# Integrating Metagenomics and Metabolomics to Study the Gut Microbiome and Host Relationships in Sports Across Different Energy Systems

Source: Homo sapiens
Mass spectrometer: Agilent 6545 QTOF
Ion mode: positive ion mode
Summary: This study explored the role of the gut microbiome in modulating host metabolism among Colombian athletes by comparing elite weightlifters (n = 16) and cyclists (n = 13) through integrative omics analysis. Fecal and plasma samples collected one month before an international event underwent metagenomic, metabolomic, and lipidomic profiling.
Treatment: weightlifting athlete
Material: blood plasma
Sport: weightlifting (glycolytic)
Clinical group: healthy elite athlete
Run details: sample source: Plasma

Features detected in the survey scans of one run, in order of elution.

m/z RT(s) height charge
165.164 485 1.2e3 -
95.086 486 2.2e3 -
340.249 487 3.2e3 -
99.958 488 1.3e3 -
195.102 490 1.8e3 -
279.093 491 5.8e3 1
223.064 491 3.2e3 -
225.044 491 2.2e3 -
104.107 491 1.5e3 -
207.033 491 1.1e3 -
262.217 492 1.6e3 -
77.039 493 5.3e3 -
513.339 494 5.6e3 1
330.264 495 3.1e3 -
225.197 497 2.9e3 -
718.279 498 1.7e3 2
193.159 499 1.4e3 -
948.222 499 1.3e3 -
105.070 499 1.2e3 -
416.316 500 6.8e3 1
448.306 500 1.7e3 -
829.574 500 1.5e3 -
251.182 500 1.4e3 -
97.953 500 1.1e3 -
77.941 503 1.9e3 -
106.943 503 1.7e3 -
102.055 503 1.4e3 -
72.946 504 2.3e3 -
76.943 505 1.1e3 -
249.222 506 3.9e3 1
305.047 507 3.0e3 -
233.118 507 2.5e3 -
273.109 507 2.4e3 -
321.092 507 2.2e3 -
149.060 507 2.0e3 -
289.083 507 1.2e3 -
160.061 508 1.2e3 -
165.055 509 1.3e3 -
987.951 509 1.1e3 -
285.290 510 1.4e3 -
883.860 510 1.9e3 -
987.841 510 1.2e3 -
342.265 511 5.4e3 1
365.278 511 3.8e3 -
288.337 511 1.8e3 -
93.984 511 1.4e3 -
959.494 511 1.4e3 3
981.616 512 7.5e3 -
981.506 512 5.4e3 3
981.949 512 4.9e3 -
981.394 512 3.3e3 3
883.754 512 2.3e3 -
988.056 512 2.0e3 -
959.385 512 1.8e3 -
1079.303 512 1.8e3 2
981.283 512 1.8e3 -
988.281 512 1.1e3 -
883.555 513 2.8e3 -
887.652 513 2.3e3 -
883.455 513 2.3e3 -
883.656 513 2.0e3 -
1079.430 513 1.8e3 2
988.177 513 1.6e3 -
1063.294 513 1.4e3 -
981.665 513 1.2e3 -
1079.176 514 2.4e3 2
1063.546 514 1.9e3 -
87.925 514 1.6e3 -
1063.420 514 1.4e3 -
1079.052 514 1.2e3 1
583.255 515 7.1e3 1
986.392 515 6.5e3 -
1079.553 515 3.0e3 -
887.754 515 2.4e3 -
1092.928 516 5.8e3 2
1093.808 516 4.5e3 -
971.828 516 3.0e3 3
882.454 516 2.4e3 -
1093.361 516 2.0e3 3
1093.233 516 1.7e3 2
972.000 516 1.7e3 2
887.551 516 1.7e3 -
988.494 516 1.7e3 -
357.279 516 1.6e3 -
1093.113 516 1.3e3 2
1080.425 516 1.2e3 2
884.150 516 1.1e3 -
971.721 517 3.3e3 3
986.726 517 2.3e3 -
1014.396 517 1.9e3 -
982.499 517 1.8e3 1
1093.493 517 1.7e3 -
887.451 517 1.7e3 2
984.161 517 1.6e3 -
1014.648 517 1.6e3 -
67.998 517 1.5e3 -
887.348 517 1.4e3 2
982.723 517 1.3e3 1
1096.178 517 1.2e3 -
977.607 517 1.2e3 -
135.117 517 1.1e3 -
968.054 517 1.1e3 -
881.853 518 7.5e3 2
979.999 518 7.4e3 2
979.781 518 6.8e3 3
881.755 518 6.7e3 2
416.214 518 3.4e3 1
980.339 518 3.3e3 -
471.271 518 3.1e3 -
982.276 518 2.8e3 -
1089.189 518 2.6e3 2
702.341 518 2.3e3 1
971.604 518 2.2e3 3
1089.056 518 2.2e3 -
1014.520 518 2.1e3 -
1000.272 518 2.0e3 -
868.846 518 1.8e3 2
1071.421 518 1.8e3 -
882.092 518 1.7e3 -
982.836 518 1.5e3 -
1084.053 518 1.5e3 -
978.046 518 1.4e3 -
980.671 518 1.4e3 -
988.386 518 1.4e3 -
1084.187 518 1.3e3 -
1089.943 518 1.2e3 -
984.052 518 1.2e3 3
884.351 518 1.1e3 -
1080.544 518 1.1e3 -
1000.293 518 1.1e3 -
1086.624 519 4.6e3 -
869.047 519 4.3e3 -
869.247 519 3.8e3 -
1000.508 519 3.5e3 -
585.270 519 3.2e3 -
979.277 519 2.6e3 -
985.603 519 2.4e3 3
982.390 519 2.3e3 -
985.487 519 2.0e3 3
1088.925 519 1.9e3 2
1071.298 519 1.8e3 -
982.608 519 1.7e3 -
985.384 519 1.5e3 3
1088.306 519 1.5e3 2
968.280 519 1.3e3 3
968.161 519 1.3e3 3
1096.310 519 1.2e3 -
965.159 520 4.1e3 2
869.146 520 4.1e3 -
1092.799 520 3.9e3 -
633.256 520 3.8e3 -
881.653 520 3.7e3 -
868.946 520 3.5e3 -
965.549 520 3.2e3 -
965.774 520 3.0e3 2
965.889 520 2.7e3 -
1000.394 520 2.7e3 -
1092.672 520 2.4e3 -
1050.287 520 2.2e3 2
1083.929 520 2.0e3 -
984.261 520 1.9e3 -
1050.159 520 1.9e3 -
971.491 520 1.7e3 -
967.935 520 1.7e3 -
869.545 520 1.7e3 -
1050.036 520 1.6e3 2
966.107 520 1.5e3 -
248.124 520 1.5e3 -
971.372 520 1.4e3 -
1014.274 520 1.3e3 2
984.499 520 1.2e3 -
1000.256 520 1.2e3 -
1086.361 521 7.9e3 -
1086.113 521 7.5e3 -
1086.486 521 7.1e3 -
1089.558 521 3.0e3 -
1000.628 521 1.9e3 -
1050.411 521 1.6e3 -
1088.677 521 1.5e3 2
968.267 521 1.5e3 -
1083.686 521 1.4e3 -
983.832 521 1.3e3 -
1095.915 521 1.3e3 -
977.939 521 1.2e3 -
1073.424 522 7.3e3 -
1073.298 522 5.2e3 2
1086.740 522 3.8e3 -
538.351 522 2.8e3 -
106.086 522 2.6e3 -
1085.556 522 2.5e3 -
1092.543 522 2.2e3 -
954.602 522 1.8e3 -
1000.615 522 1.6e3 -
1083.806 522 1.5e3 2
1088.806 522 1.4e3 -
1083.556 522 1.3e3 -
1073.608 522 1.1e3 -
1073.172 523 3.7e3 2
1073.924 523 3.6e3 -
954.267 523 3.1e3 -
1087.179 523 2.6e3 -
1073.050 523 1.9e3 -
869.447 523 1.7e3 -
954.040 523 1.3e3 3
342.265 524 5.4e3 -
1074.050 524 3.4e3 -
244.264 524 2.4e3 -
1090.922 524 1.4e3 -
1093.220 524 1.2e3 -
994.387 524 1.1e3 -
236.238 525 2.4e3 -
954.157 525 1.8e3 3
102.055 525 1.2e3 -
1088.417 525 1.2e3 -
386.290 527 2.8e3 -
966.395 527 2.5e3 -
966.946 527 2.2e3 -
1087.812 528 6.5e3 -
966.500 528 3.6e3 3
1087.496 528 3.2e3 -
1088.056 528 3.2e3 -
121.040 528 2.9e3 -
93.034 528 2.3e3 -
1074.178 528 1.4e3 -
1094.438 528 1.4e3 -
1071.678 529 4.7e3 -
1087.367 529 2.9e3 -
1087.253 529 2.8e3 2
1087.117 529 2.5e3 2
1070.804 529 2.1e3 -
952.603 529 1.7e3 -
952.159 529 1.6e3 -
1094.178 529 1.6e3 2
121.072 529 1.5e3 -
1087.867 529 1.4e3 3
116.975 529 1.2e3 -
1090.053 529 1.1e3 -
1071.179 530 7.4e3 1
966.612 530 3.6e3 -
966.388 530 3.5e3 3
200.238 530 2.2e3 -
1071.105 530 1.6e3 2
1071.234 530 1.5e3 -
121.101 530 1.4e3 -
1089.813 530 1.3e3 -
99.959 530 1.3e3 -
1071.053 531 6.1e3 2
1071.804 531 4.2e3 -
1070.928 531 4.1e3 2
456.332 531 3.8e3 -
109.101 531 1.5e3 -
1058.671 531 1.3e3 -
488.276 532 4.5e3 -
339.269 532 4.3e3 -
450.321 532 4.0e3 -
504.241 532 1.9e3 -
1093.056 532 1.8e3 -
107.086 532 1.6e3 -
207.175 532 1.6e3 -
952.273 532 1.4e3 -
137.096 532 1.3e3 -
952.044 532 1.2e3 3
165.165 532 1.2e3 -
342.265 533 4.5e3 -
201.164 533 1.7e3 -
1073.932 533 1.6e3 -
346.009 533 1.4e3 -
1058.421 534 1.6e3 -
524.180 534 1.2e3 -
1082.813 535 1.6e3 2
1083.560 535 1.5e3 -
718.278 535 1.3e3 -
135.080 535 1.3e3 -
75.974 535 1.3e3 -
223.005 535 1.2e3 -
123.117 535 1.1e3 -
1058.550 535 1.1e3 -
235.005 536 3.8e3 -
1083.060 536 2.5e3 -
1082.939 536 2.2e3 -
102.091 536 1.5e3 -
1082.684 536 1.4e3 1
1083.438 536 1.2e3 -
1073.801 536 1.2e3 -
289.326 537 6.0e3 -
209.154 537 3.1e3 -
332.317 537 2.2e3 -
1067.180 537 1.7e3 -
288.254 538 2.5e3 -
249.222 538 1.2e3 -
1086.685 539 2.2e3 -
1083.189 539 1.7e3 -
122.054 539 1.5e3 -
102.947 539 1.2e3 -
272.259 540 2.4e3 -
1067.060 540 2.0e3 -
1066.931 541 1.6e3 -
1083.071 541 1.1e3 -
595.348 542 1.4e3 -
214.254 543 4.7e3 1
106.943 543 1.6e3 -
222.113 543 1.5e3 -
153.070 544 1.9e3 -
412.307 544 1.7e3 -
71.949 545 1.3e3 -
119.090 546 1.1e3 -
224.128 547 4.0e3 -
472.303 547 3.4e3 -
339.269 547 2.3e3 -
180.101 547 1.3e3 -
258.280 548 1.3e3 -
286.275 550 3.2e3 -
332.297 550 2.5e3 -
356.280 550 2.3e3 -
392.279 550 1.4e3 -
106.086 551 4.3e3 -
118.943 551 1.6e3 -
268.264 551 1.5e3 -
388.307 552 2.5e3 -
212.237 552 1.3e3 -
153.055 553 3.8e3 -
262.253 554 7.5e3 1
135.044 554 4.8e3 -
378.241 554 4.1e3 -
251.128 554 3.8e3 -
201.054 555 2.5e3 -
237.112 556 3.9e3 -
255.122 556 3.3e3 -
333.168 556 2.3e3 -
311.186 557 2.4e3 -
348.992 557 1.3e3 -
350.989 557 1.1e3 -
200.238 557 1.1e3 -
304.285 558 4.0e3 -
251.000 558 1.3e3 -
540.366 559 3.2e3 1
174.992 559 1.8e3 -
316.284 559 1.2e3 -
90.903 560 1.2e3 -
118.097 560 1.1e3 -
117.935 561 1.1e3 -
316.249 562 4.7e3 -
272.259 562 1.4e3 -
368.280 563 3.5e3 -
286.144 564 4.0e3 -
102.013 564 1.2e3 -
1088.186 565 1.9e3 2
1088.625 565 1.7e3 -
437.193 565 1.1e3 -
1023.297 566 7.4e3 1
1086.939 566 3.2e3 2
1086.877 566 2.7e3 1
1090.498 566 2.1e3 -
1090.566 566 1.7e3 -
1024.235 566 1.4e3 -
1090.379 566 1.3e3 -
1079.063 567 7.8e3 1
1023.417 567 6.6e3 1
1087.007 567 6.6e3 2
1079.002 567 6.2e3 2
1023.181 567 4.4e3 -
1023.476 567 4.0e3 1
1015.644 567 4.0e3 -
1023.121 567 3.8e3 -
1087.632 567 3.6e3 1
1023.646 567 3.0e3 -
1087.682 567 2.9e3 1
416.214 567 2.6e3 -
1088.384 567 2.3e3 -
966.724 567 2.2e3 -
1024.664 567 2.1e3 -
966.790 567 2.0e3 -
1090.440 567 2.0e3 -
1086.301 567 1.5e3 2
1090.625 567 1.4e3 -
1087.804 567 1.3e3 3
1018.875 567 1.2e3 -
804.553 567 1.2e3 -
1079.186 568 7.3e3 -
1015.765 568 5.5e3 -
1015.882 568 4.6e3 -
1078.935 568 4.3e3 2
1079.562 568 3.6e3 1
1087.618 568 3.4e3 -
1016.004 568 3.4e3 -
1023.528 568 3.3e3 1
1023.061 568 3.2e3 -
1079.623 568 2.8e3 1
966.392 568 2.6e3 -
1016.064 568 2.5e3 -
959.439 568 2.4e3 -
959.500 568 2.4e3 -
1087.754 568 2.2e3 2
1015.527 568 2.2e3 -
959.734 568 2.0e3 -
1080.432 568 1.9e3 -
357.279 568 1.7e3 -
966.214 568 1.3e3 3
1079.734 568 1.2e3 -
1084.241 568 1.2e3 -
